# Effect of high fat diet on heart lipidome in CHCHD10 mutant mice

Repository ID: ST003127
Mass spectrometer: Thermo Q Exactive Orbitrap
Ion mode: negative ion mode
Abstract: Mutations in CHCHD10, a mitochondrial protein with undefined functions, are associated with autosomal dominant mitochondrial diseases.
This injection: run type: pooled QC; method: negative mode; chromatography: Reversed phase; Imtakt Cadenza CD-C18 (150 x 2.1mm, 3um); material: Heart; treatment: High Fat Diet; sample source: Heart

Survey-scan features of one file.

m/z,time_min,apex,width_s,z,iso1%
790.5400,24.08,9.2e5,2,1,53
766.5400,24.08,8.9e5,2,1,49
832.6082,24.08,5.6e5,2,1,48
854.5926,24.08,4.9e5,2,1,58
774.5451,24.08,4.8e5,2,1,48
830.5930,24.08,4.7e5,2,1,51
885.5509,24.08,4.2e5,2,1,51
850.5609,24.08,3.7e5,2,1,57
804.5768,24.08,3.1e5,2,1,47
878.5928,24.08,2.4e5,2,1,59
750.5455,24.08,2.4e5,2,1,45
826.5616,24.08,2.3e5,2,1,54
831.6599,24.08,2.3e5,2,1,48
742.5399,24.08,2.0e5,2,1,43
776.5597,24.08,1.9e5,2,1,48
802.5607,24.08,1.7e5,2,1,44
880.6066,24.08,1.7e5,2,1,38
747.5193,24.08,1.6e5,2,-,-
666.6050,24.08,1.4e5,3,-,-
778.5776,24.08,1.4e5,2,1,43
857.6763,24.08,1.3e5,3,-,-
788.5225,24.08,1.3e5,2,1,47
859.6909,24.08,1.3e5,2,-,-
828.5742,24.08,1.3e5,2,-,-
1185.7373,24.08,1.2e5,2,1,67
609.5582,24.08,1.2e5,2,-,-
581.5269,24.08,1.1e5,2,1,38
744.5549,24.08,8.5e4,3,-,-
1486.1658,24.16,1.9e5,9,1,102
930.8510,24.16,1.2e5,8,1,65
904.8352,24.17,1.4e5,11,1,61
885.5512,24.17,2.7e5,2,-,-
826.5617,24.17,1.4e5,2,1,52
723.4792,24.22,1.3e5,9,2,107
706.9398,24.22,9.5e4,9,1,44
832.6082,24.25,2.7e5,5,1,47
831.6601,24.25,1.2e5,5,1,47
778.5775,24.25,9.0e4,8,1,49
735.0443,24.28,2.0e5,232,-,-
885.5509,24.29,3.4e5,6,1,52
